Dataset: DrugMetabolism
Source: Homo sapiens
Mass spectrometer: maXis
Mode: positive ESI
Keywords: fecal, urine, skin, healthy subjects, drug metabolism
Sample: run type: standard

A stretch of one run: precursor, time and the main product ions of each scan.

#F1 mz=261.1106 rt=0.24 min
- major, >25%: 261.1076
- minor, <25%: 216.0914, 203.0430, 254.9452, 184.9761, 218.9384, 202.9947

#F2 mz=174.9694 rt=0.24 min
- major, >25%: 174.9713
- minor, <25%: 156.9606, 171.9931, 164.9594, 152.9547, 170.9672, 118.9414, 138.9333, 167.0708, 134.9791, 150.9382

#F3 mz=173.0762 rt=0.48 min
- major, >25%: 173.0774
- minor, <25%: 128.9478, 131.9746, 105.9331, 150.0097, 113.0926, 167.9654, 162.0084, 148.9628, 154.9669, 167.0610

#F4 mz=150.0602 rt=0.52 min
- major, >25%: 105.0326, 122.0184, 84.9559, 150.0613, 121.9647, 131.0485

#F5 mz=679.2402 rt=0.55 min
- major, >25%: 365.1366, 337.1057
- minor, <25%: 338.1176, 366.1416, 514.8614, 581.0295, 400.0826, 491.9917, 342.8834, 629.9853, 677.3153, 377.9790, 527.8708, 583.9089, 496.9821, 437.9907, 501.5685, 396.9310, 505.2800, 436.8570, 417.7766, 527.9158

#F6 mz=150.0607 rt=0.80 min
- major, >25%: 105.0284, 132.0010, 130.9559, 134.9442
- minor, <25%: 105.9576

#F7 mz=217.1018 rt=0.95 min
- major, >25%: 217.1050
- minor, <25%: 215.0249, 105.0315, 134.9427, 204.0505, 166.0357, 196.9963, 134.9865, 177.0086, 171.0541, 198.8914, 148.9536, 213.9727, 173.0791, 186.9298, 195.0421, 160.9928, 141.1216, 179.0015

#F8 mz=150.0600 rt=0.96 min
- major, >25%: 150.0629, 105.0281, 131.9222
- minor, <25%: 129.0155, 131.9994, 126.0412

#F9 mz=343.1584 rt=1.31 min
- major, >25%: 163.0725
- minor, <25%: 164.0772, 105.0297, 341.2710, 191.0359, 307.2263, 164.1007, 267.0649, 267.0103, 106.0348, 273.0244

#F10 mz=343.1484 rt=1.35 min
- major, >25%: 163.0739, 105.0315
- minor, <25%: 164.0757, 331.2261, 294.9724, 240.1344, 341.1178, 300.9379, 297.1056, 317.8910, 289.1308, 241.9437, 210.9206, 276.1191, 338.9319, 250.9418, 149.0558

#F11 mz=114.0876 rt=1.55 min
- major, >25%: 114.0872
- minor, <25%: 90.9446, 101.9396, 108.9546

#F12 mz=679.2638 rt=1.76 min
- major, >25%: 337.1056, 365.1359, 366.1402
- minor, <25%: 338.1215, 336.7340, 418.8879, 518.7982, 513.4233, 375.9664, 164.0830, 566.9144, 639.7106, 339.1036, 531.9734, 541.1732, 425.0023, 405.2684, 454.2777, 679.2713, 476.8653, 547.1307, 367.1433

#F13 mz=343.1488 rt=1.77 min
- major, >25%: 163.0739
- minor, <25%: 292.8994, 181.0928, 105.0273, 249.9390, 302.9851, 265.0215, 272.1026, 86.0532, 248.0335, 341.2031, 109.0955, 250.9937, 299.0211

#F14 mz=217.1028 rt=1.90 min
- major, >25%: 217.1020, 105.0275
- minor, <25%: 215.0289, 197.0070, 193.0009, 181.0915, 207.0542, 178.9996, 163.1108, 212.9821, 204.0538, 209.0333, 202.0046, 134.9292

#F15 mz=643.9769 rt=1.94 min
- major, >25%: 149.0564, 602.0261, 357.0727, 337.1004, 640.9915, 495.0832, 340.8668, 547.7539, 328.8078, 486.1498, 581.7191, 459.8562, 513.3049, 596.2936, 622.0225, 624.0109, 442.9106, 463.0800, 600.0467, 466.8438, 641.9893, 612.8848

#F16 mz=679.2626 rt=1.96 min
- major, >25%: 337.1029, 365.1359, 366.1466
- minor, <25%: 622.0280, 468.1522, 338.1047, 423.3578, 438.9555, 407.2285, 346.0723, 540.4435, 334.0132, 339.1112, 489.0216, 444.9229, 541.7291, 564.8071, 622.9912, 359.3207, 591.9828, 636.9677

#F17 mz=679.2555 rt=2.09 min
- major, >25%: 365.1359, 337.1087, 366.1423
- minor, <25%: 338.1089, 367.1342, 345.9888, 391.9289, 460.4025, 487.3949, 244.1054, 574.9742, 590.9938, 622.0601, 149.0542, 589.0600, 249.1400, 514.9525, 594.0886, 363.8223, 370.8584, 384.9339, 517.0356

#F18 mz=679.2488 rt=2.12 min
- major, >25%: 365.1369, 337.1039, 366.1384
- minor, <25%: 338.1124, 513.4267, 337.1490, 523.1121, 633.2755, 233.0932, 483.2757, 367.1276, 609.0440, 506.9553, 538.8680, 418.0417, 337.3185, 399.2435, 509.5667, 533.0834, 553.8244, 365.2069

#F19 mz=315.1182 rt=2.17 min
- major, >25%: 149.0565
- minor, <25%: 105.0294, 150.0649

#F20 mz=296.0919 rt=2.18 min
- major, >25%: 296.0911
- minor, <25%: 236.0737, 105.0284, 162.9083, 236.1322, 133.0635, 271.0382, 194.9250, 206.0818, 97.0954, 269.0622, 252.0710, 180.0860, 268.7913, 226.9078, 208.0445, 251.1223, 208.9770

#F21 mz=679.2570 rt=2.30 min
- major, >25%: 365.1366, 337.1057
- minor, <25%: 366.1399, 338.1089, 367.1426

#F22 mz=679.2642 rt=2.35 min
- major, >25%: 365.1354, 337.1042, 366.1363
- minor, <25%: 338.1078, 622.0226, 337.0462, 193.0804, 347.8799, 461.1353, 404.2939, 268.8202, 610.6017, 616.3223, 522.9606, 168.0155, 495.1293, 586.6187, 594.9697, 478.0466, 583.3997, 488.9034, 582.9378

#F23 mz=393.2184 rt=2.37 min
- major, >25%: 167.0242, 89.0601, 265.9562, 273.0307, 319.1117, 357.9926, 320.9047, 233.0268, 332.2552, 370.0853, 299.0221, 324.0374, 346.0974, 311.1745, 317.9409, 329.1768, 303.1365, 329.3590, 337.1163

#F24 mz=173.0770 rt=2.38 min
- major, >25%: 173.0777
- minor, <25%: 132.0006, 84.9521, 150.0128, 154.9619, 128.0400, 155.1069, 144.0419, 141.0550, 146.9144, 146.9924, 151.0137, 149.9361, 145.9552, 126.0962, 95.0775, 99.0773, 113.0529, 120.9477, 122.0161, 161.0117, 148.9703

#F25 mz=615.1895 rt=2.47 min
- major, >25%: 337.1059
- minor, <25%: 301.0732, 338.1061, 271.0367, 339.1102, 262.0637, 273.0557, 461.9133, 248.9182, 449.0033, 441.5263, 348.6915, 384.1798, 335.1899, 279.0333, 310.9786, 330.9399, 495.9088, 336.0563, 342.8927, 223.0625, 535.0938

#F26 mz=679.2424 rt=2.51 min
- major, >25%: 365.1352, 337.1020
- minor, <25%: 366.1350, 338.1060, 527.1967, 314.8514, 608.0289, 469.0541, 550.5818, 396.8553, 518.2652, 267.9828, 602.8954, 523.0441, 619.9315, 405.0034, 502.9661, 519.0726, 570.1642, 367.1442, 519.5895, 547.0154

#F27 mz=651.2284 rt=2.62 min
- major, >25%: 337.1045, 365.1362, 338.1088
- minor, <25%: 366.1403, 339.1150, 417.0044

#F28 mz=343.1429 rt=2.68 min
- major, >25%: 163.0730
- minor, <25%: 105.0367, 261.0271, 302.9716, 149.0639, 143.0941, 164.0772, 204.0712, 247.0737, 147.0457, 255.9587, 266.0389, 149.0375, 284.0238, 321.9992, 254.8629, 283.0189, 326.2374, 293.1357, 299.1395, 341.2767

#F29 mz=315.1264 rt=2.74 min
- major, >25%: 149.0572
- minor, <25%: 105.0279, 150.0608

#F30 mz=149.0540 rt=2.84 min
- major, >25%: 149.0570
- minor, <25%: 105.0289, 112.0238, 77.0299, 130.9567, 132.0055, 128.0159, 134.0095
